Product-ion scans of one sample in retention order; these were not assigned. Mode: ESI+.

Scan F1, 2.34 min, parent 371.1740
m/z,Relative intensity
371.1719,0.475
354.1600,0.182
353.1637,1.000
326.1173,0.174
308.1048,0.189
251.1204,0.194
247.1435,0.255
237.1004,0.197
232.0769,0.280
214.0630,0.222
191.1179,0.252
186.0797,0.220
138.0899,0.318
125.0062,0.318

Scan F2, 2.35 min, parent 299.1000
m/z,Relative intensity
284.1785,0.057
283.1731,1.000
282.1108,0.078
281.1046,0.347
253.1088,0.174
221.1369,0.055
177.1105,0.115
144.0461,0.059
133.0846,0.229
124.0852,0.354
123.0770,0.225
110.0699,0.210
89.0584,0.268

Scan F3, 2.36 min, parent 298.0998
m/z,Relative intensity
283.1736,1.000
282.1088,0.084
281.1059,0.370
254.1142,0.050
253.1096,0.210
221.1395,0.064
177.1098,0.139
133.0844,0.302
124.0849,0.398
123.0779,0.367
122.0706,0.041
110.0701,0.196
103.0394,0.042
89.0583,0.350

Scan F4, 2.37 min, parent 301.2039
m/z,Relative intensity
284.1776,0.118
283.1735,1.000
177.1108,0.119
133.0845,0.267
89.0583,0.296

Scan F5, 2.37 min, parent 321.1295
m/z,Relative intensity
321.1328,0.207
319.1350,1.000
261.1287,0.084

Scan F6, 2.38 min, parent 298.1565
m/z,Relative intensity
283.1745,1.000
282.1090,0.083
281.1051,0.461
253.1106,0.259
221.1363,0.083
177.1106,0.174
144.0465,0.080
133.0839,0.330
124.0854,0.415
123.0777,0.456
122.0691,0.066
110.0695,0.383
103.0374,0.129
89.0582,0.367

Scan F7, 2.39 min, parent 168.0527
m/z,Relative intensity
168.0547,1.000
162.0099,0.090
151.0106,0.058
150.0493,0.050
143.9955,0.068
139.0504,0.306
133.0156,0.055
130.0438,0.058
125.9856,0.070
125.0834,0.085
120.9710,0.060
115.0066,0.073
113.0370,0.095
84.9588,0.190

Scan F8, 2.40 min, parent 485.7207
m/z,Relative intensity
459.2395,1.000
366.1399,0.507
344.1806,0.414
232.0977,0.257
231.0968,0.385
229.1517,0.356
204.0864,0.341
203.0987,0.315
186.0760,0.458
168.0598,0.213
138.0544,0.405
126.0549,0.408
116.0697,0.184
75.0424,0.772

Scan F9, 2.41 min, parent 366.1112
m/z,Relative intensity
347.1625,0.101
336.0997,0.086
321.1233,0.171
277.0979,0.139
261.1170,0.086
251.0864,0.090
233.0676,0.069
227.0308,0.071
164.0918,0.062
162.0441,0.067
160.0407,1.000
114.0371,0.164
104.0711,0.062
90.0348,0.069

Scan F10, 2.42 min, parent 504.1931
m/z,Relative intensity
504.1877,1.000
502.1921,0.506
440.5095,0.120
433.0516,0.123
432.6614,0.150
431.6625,0.485
289.1126,0.132
236.0503,0.114
220.1160,0.129
128.0512,0.117
126.0546,0.129
122.0709,0.629
116.0673,0.159
75.0422,0.156

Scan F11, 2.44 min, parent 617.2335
m/z,Relative intensity
617.2375,1.000
599.2248,0.546
558.0137,0.475
540.0034,0.972
477.9910,0.585
393.9734,0.507
331.9523,0.681
311.9417,0.447
289.9428,0.433
269.9346,0.560
267.9386,0.440
247.9309,0.589
245.9366,0.954
227.9241,0.518

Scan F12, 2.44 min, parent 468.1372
m/z,Relative intensity
468.1346,1.000
465.1935,0.115
452.1487,0.067
425.1436,0.084
356.0693,0.080
318.0812,0.072
248.0596,0.056
223.0990,0.082
221.1451,0.091
219.1254,0.058
161.0641,0.055
124.0840,0.077
123.0775,0.125
122.0694,0.205

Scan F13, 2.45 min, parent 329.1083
m/z,Relative intensity
329.1084,1.000
253.1077,0.086
188.0686,0.070
177.1138,0.043
170.0749,0.045
167.0922,0.070
148.0899,0.034
139.0965,0.064
137.0804,0.077
131.0623,0.036
124.0833,0.069
123.0762,0.253
122.0714,0.079
110.0691,0.063

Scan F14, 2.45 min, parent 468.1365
m/z,Relative intensity
468.1378,1.000
465.1818,0.219
426.1497,0.123
425.1495,0.159
296.1728,0.108
282.1135,0.150
281.1010,0.141
265.1843,0.108
253.1115,0.201
170.0121,0.105
139.0574,0.114
124.0848,0.102
123.0753,0.584
122.0682,0.254

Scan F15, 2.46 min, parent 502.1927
m/z,Relative intensity
502.1898,1.000
486.1773,0.161
387.1907,0.360
369.1827,0.122
361.0349,0.106
254.9567,0.113
229.1573,0.106
217.1168,0.222
202.1078,0.125
164.0482,0.103
148.0612,0.222
122.0675,0.148
116.0715,0.190
86.0942,0.254

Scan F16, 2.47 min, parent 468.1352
m/z,Relative intensity
468.1371,1.000
465.1712,0.110
452.2056,0.112
425.1516,0.242
283.1201,0.177
282.1091,0.103
281.1076,0.193
191.1272,0.099
163.0916,0.087
149.0569,0.076
124.0848,0.121
123.0766,0.460
122.0686,0.352
115.0191,0.146

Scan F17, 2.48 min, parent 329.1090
m/z,Relative intensity
329.1089,0.929
327.2006,1.000
253.1118,0.122
239.1457,0.058
221.1392,0.146
178.1184,0.072
177.1100,0.326
139.0946,0.053
134.0897,0.116
133.0848,0.918
124.0824,0.052
123.0773,0.185
122.0693,0.076
89.0578,0.752

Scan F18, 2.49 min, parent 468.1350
m/z,Relative intensity
468.1386,1.000
466.2063,0.078
465.1883,0.124
429.1824,0.064
427.1453,0.108
425.1442,0.160
311.1135,0.119
192.1079,0.074
188.0890,0.073
167.0912,0.071
124.0838,0.117
123.0779,0.287
122.0701,0.296
115.0217,0.133

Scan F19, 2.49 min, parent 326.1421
m/z,Relative intensity
283.1746,0.089
239.1465,0.049
221.1368,0.112
177.1107,0.388
133.0844,1.000
89.0583,0.776

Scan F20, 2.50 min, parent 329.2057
m/z,Relative intensity
329.2041,0.041
327.2004,0.954
283.1747,0.083
239.1483,0.060
221.1357,0.073
178.1138,0.049
177.1103,0.412
134.0877,0.101
133.0844,1.000
90.0614,0.053
89.0584,0.897

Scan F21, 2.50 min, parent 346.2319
m/z,Relative intensity
344.2274,0.064
328.2033,0.311
327.2003,1.000
221.1364,0.054
177.1106,0.185
133.0840,0.475
89.0585,0.449

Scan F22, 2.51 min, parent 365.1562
m/z,Relative intensity
365.1569,0.389
363.1613,1.000
305.1541,0.075

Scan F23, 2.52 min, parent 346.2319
m/z,Relative intensity
344.2283,0.064
328.2033,0.299
327.2001,1.000
177.1118,0.162
134.0879,0.042
133.0841,0.451
89.0581,0.415

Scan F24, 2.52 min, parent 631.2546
m/z,Relative intensity
631.2515,0.804
601.2241,0.120
600.2320,0.177
599.2312,1.000
582.2229,0.154
581.2215,0.202
325.1345,0.198
281.1103,0.130
254.1178,0.145
249.1414,0.133
124.0792,0.118
123.0770,0.453
122.0697,0.263
110.0725,0.213

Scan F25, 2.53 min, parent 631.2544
m/z,Relative intensity
631.2559,1.000
623.2401,0.055
600.2353,0.153
599.2269,0.520
581.2107,0.159
537.2286,0.188
325.1336,0.221
302.0788,0.066
281.0981,0.069
265.1146,0.055
124.0894,0.077
123.0727,0.080
122.0687,0.295
115.0201,0.069

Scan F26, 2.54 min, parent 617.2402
m/z,Relative intensity
617.2374,1.000
601.2292,0.141
600.2294,0.385
599.2271,0.988
540.0090,0.501
475.9878,0.154
393.9715,0.153
329.9589,0.140
289.9423,0.256
247.9337,0.187
245.9329,0.173
243.9396,0.237
212.9141,0.189
122.0696,0.512

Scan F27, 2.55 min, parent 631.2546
m/z,Relative intensity
631.2533,1.000
623.7425,0.063
601.2330,0.110
600.2314,0.203
599.2303,0.447
582.2137,0.075
581.2105,0.173
537.2211,0.140
325.1347,0.196
281.1067,0.078
124.0852,0.266
123.0791,0.216
122.0701,0.490
110.0690,0.063

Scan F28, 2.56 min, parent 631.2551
m/z,Relative intensity
631.2545,1.000
623.2399,0.198
600.2348,0.225
599.2319,0.899
582.2227,0.119
581.2284,0.190
325.1239,0.146
282.1211,0.101
255.1102,0.094
253.1085,0.121
124.0842,0.157
123.0772,0.391
122.0698,0.381
110.0722,0.125

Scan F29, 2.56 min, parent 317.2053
m/z,Relative intensity
317.2054,1.000
315.1468,0.298
307.1280,0.177
299.1179,0.104
272.0991,0.110
187.1066,0.163
176.0494,0.110
159.1126,0.106
147.1104,0.118
144.0780,0.143
130.0837,0.200
129.1010,0.294
124.0844,0.106
84.0788,0.249

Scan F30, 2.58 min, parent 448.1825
m/z,Relative intensity
448.1808,1.000
407.7546,0.080
365.1299,0.080
283.1184,0.092
265.0557,0.082
263.1470,0.139
255.1125,0.082
253.1080,0.160
221.1308,0.084
150.0689,0.084
125.0865,0.111
124.0852,0.154
123.0794,0.211
122.0694,0.750

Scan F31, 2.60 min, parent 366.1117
m/z,Relative intensity
207.0730,0.101
161.0479,0.067
160.0407,1.000
122.0694,0.040
114.0359,0.117
113.0347,0.064

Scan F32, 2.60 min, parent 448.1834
m/z,Relative intensity
448.1816,1.000
305.1377,0.049
281.1075,0.108
264.1562,0.048
263.1488,0.060
255.1148,0.099
247.0903,0.058
233.0846,0.051
204.1171,0.059
167.0928,0.047
160.0792,0.052
124.0832,0.084
123.0769,0.190
122.0709,0.211

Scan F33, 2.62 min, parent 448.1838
m/z,Relative intensity
448.1844,1.000
441.1437,0.059
283.1194,0.057
263.1376,0.064
254.1188,0.057
247.0844,0.058
213.0928,0.052
204.1124,0.082
196.1064,0.053
187.1094,0.077
167.0988,0.087
124.0830,0.072
123.0776,0.127
122.0699,0.365

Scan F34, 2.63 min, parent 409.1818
m/z,Relative intensity
409.1820,1.000
407.1893,0.145
349.9861,0.014
349.1825,0.036
337.0988,0.015
322.1042,0.013
259.0876,0.013
207.0646,0.017
189.0403,0.019
179.0218,0.013
165.0651,0.012
124.0883,0.014
122.0704,0.031
108.0608,0.014

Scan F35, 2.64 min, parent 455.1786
m/z,Relative intensity
453.1768,0.148
410.1722,0.245
409.1744,1.000
365.1437,0.073
322.2058,0.071
277.1021,0.148
251.0780,0.136
233.0736,0.071
231.0545,0.079
226.8125,0.067
207.0554,0.245
189.0434,0.081
123.0733,0.067
122.0694,0.142

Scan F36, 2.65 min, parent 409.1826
m/z,Relative intensity
409.1820,0.382
407.1882,1.000
349.1814,0.130

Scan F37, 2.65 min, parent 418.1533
m/z,Relative intensity
418.1547,1.000
416.2855,0.297
372.2374,0.114
371.2260,0.286
326.0914,0.076
316.1420,0.082
273.0671,0.078
221.1414,0.080
205.0957,0.078
183.0771,0.099
177.1129,0.149
123.0787,0.198
122.0711,0.175
116.0746,0.078

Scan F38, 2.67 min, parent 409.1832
m/z,Relative intensity
409.1852,0.171
407.1881,1.000
349.1825,0.152

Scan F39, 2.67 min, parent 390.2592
m/z,Relative intensity
388.2514,0.174
373.2348,0.054
372.2300,0.221
371.2267,1.000
221.1377,0.042
177.1104,0.169
133.0844,0.450
89.0583,0.390

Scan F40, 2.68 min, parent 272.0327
m/z,Relative intensity
272.0309,0.046
158.0053,0.044
157.0122,0.096
156.0098,1.000
116.0262,0.062
108.0423,0.194
92.0482,0.155

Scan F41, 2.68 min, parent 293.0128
m/z,Relative intensity
293.0106,1.000
276.0883,0.073
209.1282,0.075
207.0606,0.066
190.1269,0.124
189.0608,0.078
171.0916,0.078
170.0913,0.066
133.0427,0.063
127.0742,0.097
124.0820,0.105
123.1169,0.068
123.0857,0.090
97.9875,0.080

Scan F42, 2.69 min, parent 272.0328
m/z,Relative intensity
272.0333,0.061
157.0120,0.079
156.0096,1.000
108.0430,0.129
92.0483,0.114

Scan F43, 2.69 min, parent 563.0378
m/z,Relative intensity
462.1600,0.044
295.0087,0.069
294.0115,0.124
293.0125,1.000
271.0320,0.130
156.0106,0.051

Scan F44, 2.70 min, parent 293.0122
m/z,Relative intensity
293.0145,1.000
291.0921,0.071
289.1235,0.050
283.1117,0.060
279.0640,0.043
270.0936,0.056
255.9818,0.038
219.0176,0.042
153.0857,0.055
130.0475,0.043
109.0991,0.045
108.0207,0.051
107.0465,0.055
102.0904,0.056

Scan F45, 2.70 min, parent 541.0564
m/z,Relative intensity
272.0320,0.115
271.0295,1.000
156.0097,0.457

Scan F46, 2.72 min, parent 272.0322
m/z,Relative intensity
272.0313,0.073
157.0112,0.059
156.0098,1.000
116.0266,0.050
108.0426,0.138
92.0479,0.115

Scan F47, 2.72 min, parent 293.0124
m/z,Relative intensity
276.1056,0.541
250.1923,0.573
249.1363,0.393
247.0388,0.803
246.1304,0.410
245.0884,0.443
239.1632,0.705
222.1412,0.475
217.0987,0.426
128.0448,0.410
123.0830,1.000
123.0414,0.508
122.0740,0.426
102.0911,0.459

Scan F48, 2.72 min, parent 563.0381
m/z,Relative intensity
527.4950,0.062
485.7642,0.060
485.1799,0.076
482.2566,0.085
453.2081,0.066
416.1245,0.074
412.7607,0.062
393.1530,0.066
295.0108,0.113
294.0182,0.106
293.0120,1.000
280.1356,0.074
187.1015,0.074
161.0102,0.072

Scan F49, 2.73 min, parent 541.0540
m/z,Relative intensity
539.2314,0.085
523.1260,0.101
372.3501,0.089
343.0982,0.079
273.0244,0.122
272.0378,0.294
271.1143,0.114
271.0299,1.000
255.1136,0.112
198.0854,0.070
197.0793,0.095
156.0108,0.865
139.1030,0.070
116.0281,0.087

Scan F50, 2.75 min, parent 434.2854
m/z,Relative intensity
432.2795,0.332
417.2586,0.044
416.2565,0.215
415.2532,1.000
221.1368,0.063
177.1109,0.174
133.0844,0.373
89.0585,0.325

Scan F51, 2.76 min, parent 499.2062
m/z,Relative intensity
497.2618,0.101
454.1993,0.328
453.2016,1.000
409.1808,0.159
402.1428,0.134
317.0818,0.091
277.0971,0.093
251.0747,0.089
233.0738,0.140
207.0495,0.095
189.0417,0.120
163.0269,0.107
137.0655,0.091
122.0693,0.128

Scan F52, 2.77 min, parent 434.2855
m/z,Relative intensity
432.2791,0.302
417.2584,0.056
416.2563,0.226
415.2525,1.000
221.1370,0.075
177.1105,0.182
133.0844,0.333
89.0582,0.286

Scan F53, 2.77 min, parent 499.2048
m/z,Relative intensity
478.9958,0.104
454.1984,0.085
453.2002,1.000
448.1055,0.085
421.3749,0.072
303.1097,0.076
277.0923,0.154
270.0912,0.072
259.0812,0.094
233.0677,0.107
188.1131,0.067
182.0261,0.074
163.0294,0.067
137.0873,0.074

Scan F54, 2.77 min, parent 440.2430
m/z,Relative intensity
438.2382,1.000
437.2350,0.709

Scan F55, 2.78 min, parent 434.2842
m/z,Relative intensity
432.2798,0.293
417.2593,0.041
416.2568,0.188
415.2523,1.000
221.1366,0.043
177.1112,0.159
133.0846,0.354
89.0586,0.319

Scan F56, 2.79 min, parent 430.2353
m/z,Relative intensity
416.2571,0.107
415.2528,1.000
221.1375,0.078
177.1098,0.135
133.0841,0.429
103.0378,0.046
89.0586,0.397

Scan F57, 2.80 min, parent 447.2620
m/z,Relative intensity
447.2664,0.097
430.2353,0.166
429.2322,1.000
411.2341,0.072
393.2044,0.197
221.1413,0.088
191.0928,0.070
177.1119,0.135
175.0949,0.072
147.0645,0.077
133.0846,0.288
123.0763,0.061
103.0382,0.394
89.0577,0.399

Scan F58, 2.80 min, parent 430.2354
m/z,Relative intensity
416.2582,0.097
415.2538,1.000
221.1333,0.089
177.1112,0.209
133.0846,0.421
103.0372,0.066
89.0581,0.279
87.0418,0.048

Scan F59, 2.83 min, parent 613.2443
m/z,Relative intensity
613.2414,1.000
597.2496,0.333
595.2384,0.386
414.1594,0.100
348.1008,0.100
324.9079,0.108
315.1345,0.217
314.0818,0.203
313.1211,0.169
313.0123,0.131
283.1204,0.133
207.0599,0.108
124.0833,0.214
122.0698,0.725

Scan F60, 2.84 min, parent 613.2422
m/z,Relative intensity
613.2415,1.000
597.2415,0.118
595.2354,0.258
585.2587,0.053
519.2099,0.057
418.1831,0.052
314.1177,0.053
313.1169,0.107
283.9695,0.051
271.1070,0.048
253.1175,0.080
124.0854,0.116
123.0713,0.059
122.0701,0.305

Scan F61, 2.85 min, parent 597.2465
m/z,Relative intensity
597.2520,1.000
582.2177,0.074
579.2294,0.082
500.1093,0.076
491.3865,0.070
490.1575,0.086
369.0697,0.086
299.1324,0.156
279.1438,0.076
255.1143,0.078
253.1077,0.101
235.0255,0.068
124.0819,0.074
122.0690,0.359

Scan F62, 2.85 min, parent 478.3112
m/z,Relative intensity
476.3060,0.602
461.2842,0.044
460.2831,0.230
459.2791,1.000
265.1615,0.052
221.1377,0.073
177.1105,0.217
133.0844,0.369
89.0584,0.325

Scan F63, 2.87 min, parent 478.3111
m/z,Relative intensity
476.3061,0.551
461.2851,0.054
460.2824,0.220
459.2795,1.000
221.1370,0.057
177.1104,0.187
133.0844,0.333
89.0584,0.281

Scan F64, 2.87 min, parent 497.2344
m/z,Relative intensity
497.2366,1.000
495.2402,0.682
438.2390,0.029
437.2347,0.074

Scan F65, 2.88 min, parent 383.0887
m/z,Relative intensity
372.0654,0.105
339.0966,0.427
307.0246,0.085
288.0897,0.120
245.1317,0.098
245.1120,0.093
182.0735,0.120
174.0597,0.159
164.0673,0.112
161.0398,0.098
160.0408,1.000
121.0262,0.429
114.0344,0.129
82.9231,0.088

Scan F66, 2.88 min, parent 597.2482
m/z,Relative intensity
597.2512,1.000
581.3786,0.105
581.2169,0.111
576.2361,0.082
347.1046,0.101
315.1338,0.103
301.1098,0.084
299.1361,0.164
283.1200,0.193
281.1060,0.130
221.1396,0.086
167.0900,0.084
124.0838,0.101
122.0704,0.193

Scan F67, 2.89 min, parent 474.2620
m/z,Relative intensity
460.2838,0.138
459.2797,1.000
221.1376,0.059
177.1102,0.226
133.0841,0.381
89.0586,0.350

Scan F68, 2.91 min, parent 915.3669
m/z,Relative intensity
915.3759,1.000
913.3985,0.139
899.3399,0.082
897.3793,0.120
867.7042,0.115
826.1192,0.089
599.2402,0.244
598.2424,0.178
597.2449,0.364
301.1174,0.096
299.1384,0.312
298.1338,0.136
281.1147,0.085
247.3057,0.106

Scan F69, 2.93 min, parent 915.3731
m/z,Relative intensity
915.3672,1.000
898.3580,0.094
897.3508,0.076
601.2440,0.059
600.2418,0.080
599.2230,0.196
598.2505,0.074
597.2484,0.184
432.1607,0.060
312.1183,0.065
299.1373,0.074
255.1085,0.132
123.0775,0.063
122.0690,0.173

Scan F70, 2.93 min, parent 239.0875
m/z,Relative intensity
239.0915,1.000
232.8935,0.063
206.1080,0.063
204.0370,0.085
199.0418,0.074
195.1144,0.066
178.9408,0.057
166.9920,0.066
150.9809,0.074
144.9733,0.060
138.0454,0.066
133.0830,0.051
93.0676,0.091
89.0561,0.077

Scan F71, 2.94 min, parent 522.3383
m/z,Relative intensity
522.3391,0.061
520.3326,0.971
505.3113,0.055
504.3085,0.244
503.3059,1.000
265.1637,0.040
221.1373,0.062
177.1106,0.181
133.0845,0.357
89.0582,0.309

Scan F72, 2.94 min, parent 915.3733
m/z,Relative intensity
915.3713,1.000
898.3301,0.100
897.3555,0.178
601.2383,0.162
600.2433,0.093
599.2183,0.226
598.2753,0.109
597.2490,0.280
441.1954,0.079
301.1149,0.097
283.1187,0.119
282.1041,0.081
255.1089,0.207
122.0673,0.204

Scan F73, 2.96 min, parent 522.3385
m/z,Relative intensity
522.3374,0.044
520.3327,0.949
505.3105,0.051
504.3091,0.233
503.3059,1.000
221.1372,0.070
177.1106,0.203
133.0846,0.361
89.0587,0.313

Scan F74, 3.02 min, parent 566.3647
m/z,Relative intensity
566.3668,0.058
564.3593,1.000
548.3345,0.178
547.3313,0.634
177.1103,0.130
133.0844,0.285
89.0583,0.224

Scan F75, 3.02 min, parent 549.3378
m/z,Relative intensity
549.3377,0.054
547.3314,1.000
503.3062,0.049
353.2150,0.061
309.1884,0.069
265.1647,0.104
221.1376,0.199
177.1106,0.550
175.0939,0.042
134.0876,0.051
133.0843,0.988
131.0690,0.043
89.0586,0.741
87.0426,0.055

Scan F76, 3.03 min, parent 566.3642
m/z,Relative intensity
566.3648,0.057
564.3591,1.000
549.3380,0.049
548.3359,0.160
547.3320,0.632
177.1108,0.110
133.0842,0.240
89.0587,0.210

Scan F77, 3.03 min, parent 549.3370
m/z,Relative intensity
549.3389,0.070
547.3322,1.000
503.3037,0.071
353.2160,0.067
309.1897,0.071
265.1635,0.092
221.1357,0.177
178.1144,0.054
177.1106,0.537
134.0873,0.062
133.0845,0.987
131.0692,0.055
89.0585,0.874
87.0435,0.089

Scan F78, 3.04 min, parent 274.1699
m/z,Relative intensity
274.1700,0.949
269.1163,0.206
256.0790,0.160
215.0247,0.200
177.1107,0.246
155.0978,0.360
133.0850,0.554
124.0781,0.326
124.0366,0.154
122.0665,0.160
96.0641,0.177
90.0617,0.177
89.0578,1.000
80.0519,0.372

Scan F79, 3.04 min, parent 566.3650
m/z,Relative intensity
566.3649,0.071
564.3586,1.000
548.3359,0.157
547.3321,0.633
221.1362,0.048
177.1106,0.106
133.0846,0.234
89.0583,0.225

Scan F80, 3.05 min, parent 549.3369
m/z,Relative intensity
549.3372,0.047
547.3318,1.000
503.3072,0.051
309.1933,0.059
265.1628,0.082
221.1360,0.153
178.1145,0.048
177.1102,0.423
175.0950,0.045
134.0877,0.064
133.0846,0.877
131.0689,0.041
89.0585,0.666
87.0418,0.064

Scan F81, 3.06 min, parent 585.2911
m/z,Relative intensity
585.2894,0.182
583.2943,1.000
525.2881,0.116

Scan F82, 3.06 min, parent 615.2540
m/z,Relative intensity
615.2488,0.406
613.2411,0.939
599.2315,0.217
598.2543,0.414
597.2490,1.000
595.2332,0.248
581.2203,0.129
301.1141,0.124
299.1373,0.311
221.1393,0.142
124.0856,0.255
123.0771,0.374
122.0696,0.554
110.0706,0.227

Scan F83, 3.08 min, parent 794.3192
m/z,Relative intensity
794.3221,1.000
792.2822,0.182
634.2234,0.127
602.2455,0.185
601.2481,0.291
600.2289,0.459
301.1160,0.264
296.1405,0.127
296.1194,0.130
263.1453,0.182
255.1143,0.493
251.0952,0.192
124.0815,0.144
111.0782,0.134

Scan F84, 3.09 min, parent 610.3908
m/z,Relative intensity
610.3909,0.074
608.3859,1.000
592.3610,0.124
591.3585,0.455
177.1099,0.098
133.0845,0.197
89.0583,0.189

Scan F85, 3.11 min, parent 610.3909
m/z,Relative intensity
610.3904,0.070
608.3849,1.000
592.3607,0.120
591.3580,0.442
177.1104,0.087
133.0842,0.202
89.0585,0.170

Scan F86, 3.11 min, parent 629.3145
m/z,Relative intensity
629.3157,1.000
627.3206,0.994
569.3141,0.158

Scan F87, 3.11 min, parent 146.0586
m/z,Relative intensity
146.0591,1.000
129.0949,0.036
128.9751,0.058
118.0628,0.775
117.0566,0.115
104.0436,0.044
91.0503,0.042

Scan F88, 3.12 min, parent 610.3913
m/z,Relative intensity
610.3892,0.066
608.3854,1.000
592.3629,0.106
591.3594,0.442
177.1102,0.107
133.0846,0.269
122.0697,0.067
89.0585,0.301

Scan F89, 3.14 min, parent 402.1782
m/z,Relative intensity
402.1815,1.000
378.9968,0.164
367.8980,0.128
329.1801,0.131
314.0615,0.154
285.1259,0.158
258.0111,0.121
257.1312,0.151
255.1101,0.114
219.0554,0.138
205.0918,0.151
198.1054,0.124
177.0168,0.121
123.0750,0.134

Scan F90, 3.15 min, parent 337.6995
m/z,Relative intensity
329.1880,0.241
315.1544,0.204
251.0795,0.190
233.0685,0.417
218.1010,0.250
207.0497,0.264
189.0424,0.188
188.1001,0.215
177.1109,0.299
174.0709,0.178
166.0896,0.375
144.0760,0.452
133.0842,0.523
89.0582,1.000

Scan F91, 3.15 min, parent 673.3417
m/z,Relative intensity
673.3420,1.000
671.3374,0.031
626.5779,0.024
624.0406,0.033
584.5368,0.027
572.1450,0.021
538.3174,0.021
455.1707,0.022
412.9795,0.021
307.0334,0.020
281.1009,0.023
175.1003,0.020
163.0221,0.020
116.0545,0.022

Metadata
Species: Homo sapiens
Mass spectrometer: maXis
Study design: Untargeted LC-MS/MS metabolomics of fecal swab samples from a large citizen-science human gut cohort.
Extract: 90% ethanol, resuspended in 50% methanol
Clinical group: unhealthy (not otherwise specified)
Material: feces
Study: AmericanGut3K dataset
Keywords: Fecal
